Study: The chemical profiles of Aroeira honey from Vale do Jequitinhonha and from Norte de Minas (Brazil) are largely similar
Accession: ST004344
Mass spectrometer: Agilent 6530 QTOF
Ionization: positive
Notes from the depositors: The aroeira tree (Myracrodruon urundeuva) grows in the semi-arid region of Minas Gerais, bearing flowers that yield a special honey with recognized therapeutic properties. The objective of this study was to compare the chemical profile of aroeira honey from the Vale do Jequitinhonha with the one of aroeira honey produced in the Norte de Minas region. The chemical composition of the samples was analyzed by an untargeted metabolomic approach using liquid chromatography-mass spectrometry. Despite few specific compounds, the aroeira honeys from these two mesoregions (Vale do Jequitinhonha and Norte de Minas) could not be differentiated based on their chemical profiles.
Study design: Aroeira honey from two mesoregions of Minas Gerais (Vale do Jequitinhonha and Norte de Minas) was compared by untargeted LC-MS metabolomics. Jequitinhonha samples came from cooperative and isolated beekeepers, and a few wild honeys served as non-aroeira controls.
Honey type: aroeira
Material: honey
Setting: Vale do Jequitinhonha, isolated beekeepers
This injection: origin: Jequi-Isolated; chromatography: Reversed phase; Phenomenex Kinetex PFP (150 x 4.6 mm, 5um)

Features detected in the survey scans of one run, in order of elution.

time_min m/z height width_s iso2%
8.42 353.300 1.1e3 10 -
8.42 140.959 9.1e2 5 -
8.43 321.125 2.9e3 4 -
8.43 509.173 1.7e3 5 -
8.43 135.045 1.3e3 6 -
8.43 527.190 8.7e2 4 -
8.44 353.305 1.2e3 8 -
8.44 136.078 1.1e3 15 -
8.44 120.908 9.5e2 22 -
8.44 151.110 9.3e2 7 -
8.44 127.038 9.1e2 4 -
8.44 133.088 8.4e2 5 -
8.45 190.121 2.3e3 5 -
8.45 111.045 1.3e3 7 -
8.45 499.142 1.1e3 5 -
8.45 309.125 1.0e3 12 -
8.45 347.085 9.6e2 6 -
8.45 231.124 8.6e2 6 -
8.45 190.124 2.2e3 5 -
8.45 136.114 1.3e3 19 -
8.45 122.055 1.1e3 43 -
8.45 341.270 9.8e2 5 -
8.47 225.109 1.0e3 10 -
8.47 325.272 9.1e2 25 -
8.47 360.106 8.6e2 7 -
8.47 309.209 8.6e2 4 -
8.48 265.025 1.4e3 14 -
8.48 116.069 9.4e2 7 -
8.48 443.802 8.8e2 29 -
8.49 116.931 1.3e3 21 -
8.49 137.060 1.3e3 4 -
8.49 333.150 8.9e2 5 -
8.50 129.103 1.5e3 26 -
8.51 365.108 9.1e2 8 -
8.51 234.149 1.8e3 31 -
8.51 324.153 1.2e3 4 -
8.51 335.166 1.1e3 9 -
8.52 325.118 1.5e3 5 -
8.52 127.039 9.5e2 3 -
8.53 313.181 9.0e2 4 -
8.53 109.078 8.4e2 8 -
8.54 113.964 2.9e3 12 -
8.54 297.029 1.4e3 11 -
8.54 179.070 1.2e3 12 -
8.54 273.221 9.5e2 24 -
8.54 527.389 8.7e2 12 -
8.55 132.101 1.2e3 2 -
8.55 167.033 1.0e3 7 -
8.55 216.979 8.6e2 6 -
8.56 207.032 9.5e2 5 -
8.56 158.154 8.4e2 13 -
8.56 112.956 1.7e3 31 -
8.56 311.142 1.0e3 6 -
8.56 335.170 8.8e2 8 -
8.56 111.091 8.5e2 8 -
8.56 465.187 8.3e2 6 -
8.57 135.080 1.6e3 5 -
8.57 154.977 1.1e3 8 -
8.57 443.797 1.0e3 5 -
8.57 124.041 8.4e2 4 -
8.58 275.050 2.7e3 13 -
8.58 161.105 2.0e3 5 -
8.58 313.175 9.4e2 10 -
8.59 289.119 2.9e3 5 -
8.59 341.023 1.4e3 4 -
8.59 134.893 1.2e3 7 -
8.59 399.129 9.8e2 9 -
8.60 227.080 2.9e3 5 -
8.60 190.124 2.2e3 3 -
8.60 103.054 1.3e3 4 -
8.60 365.109 1.2e3 7 -
8.60 447.137 1.2e3 3 -
8.60 201.121 1.1e3 19 -
8.60 345.044 1.0e3 18 -
8.60 446.799 9.0e2 15 -
8.61 347.127 1.5e3 7 -
8.61 216.979 1.2e3 22 -
8.61 375.154 9.9e2 4 -
8.61 144.044 9.2e2 5 -
8.61 244.942 2.1e3 31 -
8.61 347.121 1.3e3 3 -
8.61 225.112 1.3e3 4 -
8.61 257.134 9.5e2 5 -
8.61 323.197 8.4e2 5 -
8.62 149.059 1.8e3 6 -
8.62 170.996 1.2e3 9 -
8.64 120.908 1.1e3 11 -
8.64 280.145 1.1e3 4 -
8.64 216.982 9.8e2 6 -
8.64 155.153 9.4e2 3 -
8.64 313.121 8.5e2 4 -
8.66 233.136 1.2e3 6 -
8.66 154.974 9.6e2 4 -
8.67 390.183 2.0e3 7 -
8.67 441.803 1.1e3 5 -
8.67 382.150 1.2e3 8 -
8.68 334.109 2.0e3 32 -
8.68 347.089 1.1e3 5 -
8.68 140.958 1.1e3 19 -
8.69 429.241 1.0e3 8 -
8.69 261.044 9.4e2 9 -
8.70 256.108 1.1e3 4 -
8.71 201.123 9.4e2 4 -
8.71 166.086 9.3e2 2 -
8.71 137.059 9.2e2 4 -
8.71 287.104 9.1e2 7 -
8.71 144.102 8.7e2 11 -
8.71 109.078 8.6e2 6 -
8.72 121.029 2.9e3 14 -
8.72 345.143 1.3e3 6 -
8.72 441.801 1.2e3 8 -
8.73 271.110 1.6e3 4 -
8.73 365.173 1.0e3 4 -
8.74 152.981 1.2e3 9 -
8.74 419.315 8.9e2 6 -
8.75 149.058 1.7e3 5 -
8.75 211.086 1.7e3 4 -
8.75 255.269 1.2e3 8 -
8.75 158.156 9.9e2 6 -
8.75 216.124 8.4e2 9 -
8.76 305.160 1.8e3 5 -
8.76 134.945 9.5e2 7 -
8.76 429.236 9.5e2 7 -
8.76 313.174 9.3e2 3 -
8.77 345.044 1.5e3 14 -
8.77 229.069 1.5e3 6 -
8.77 313.179 1.3e3 9 -
8.77 392.289 1.1e3 16 -
8.77 446.794 8.7e2 3 -
8.78 331.134 2.1e3 8 -
8.78 499.140 1.2e3 5 -
8.78 122.968 1.0e3 25 -
8.78 141.003 9.2e2 16 -
8.78 266.129 2.6e3 4 -
8.78 333.145 1.3e3 12 -
8.78 136.112 1.1e3 19 -
8.78 201.124 1.1e3 12 -
8.78 138.964 1.1e3 15 -
8.79 349.097 1.2e3 34 -
8.80 155.155 2.8e3 15 -
8.80 356.152 1.4e3 7 -
8.80 273.186 1.4e3 4 -
8.81 283.062 1.3e3 5 -
8.81 554.970 9.4e2 5 -
8.81 114.066 8.6e2 11 -
8.81 149.094 8.5e2 9 -
8.82 169.123 1.8e3 3 -
8.82 209.115 1.6e3 6 -
8.82 123.117 1.5e3 9 -
8.82 309.124 1.3e3 10 -
8.82 376.198 9.7e2 3 -
8.82 223.067 8.6e2 5 -
8.82 341.263 8.4e2 5 -
8.83 109.101 1.6e3 6 -
8.83 243.094 1.4e3 3 -
8.83 135.081 1.2e3 3 -
8.83 151.111 1.2e3 7 -
8.83 347.123 1.6e3 11 -
8.83 351.092 9.5e2 9 -
8.84 425.147 2.2e3 4 -
8.84 207.032 1.3e3 10 -
8.84 139.073 1.0e3 6 -
8.84 148.992 9.0e2 5 -
8.84 104.108 9.0e2 13 -
8.84 311.138 8.7e2 23 -
8.85 245.079 1.1e3 3 -
8.85 290.158 1.0e3 5 -
8.86 585.130 2.8e3 3 -
8.86 118.981 2.2e3 6 -
8.86 159.042 2.2e3 6 -
8.86 205.028 2.0e3 5 -
8.86 170.031 2.0e3 4 -
8.86 254.952 1.9e3 7 -
8.86 107.049 1.5e3 3 -
8.86 425.052 1.4e3 3 -
8.86 225.033 1.1e3 6 -
8.86 441.299 1.1e3 8 -
8.86 567.117 9.0e2 3 -
8.87 136.075 2.4e3 6 -
8.87 315.157 2.3e3 22 -
8.87 208.990 2.3e3 5 -
8.87 238.979 2.2e3 6 -
8.87 236.986 2.0e3 6 -
8.87 250.008 2.0e3 7 -
8.87 313.175 1.3e3 7 -
8.87 403.069 1.3e3 4 -
8.87 223.003 1.3e3 4 -
8.87 156.034 1.3e3 3 -
8.87 401.030 1.2e3 4 -
8.87 303.011 9.7e2 4 -
8.87 162.112 9.5e2 6 -
8.87 607.111 9.4e2 3 -
8.87 256.948 9.4e2 4 -
8.87 369.079 9.4e2 3 -
8.88 184.030 2.2e3 4 -
8.88 373.182 2.1e3 5 -
8.88 149.059 1.5e3 5 -
8.88 253.028 1.5e3 4 -
8.88 210.961 1.3e3 4 -
8.88 360.106 1.1e3 4 -
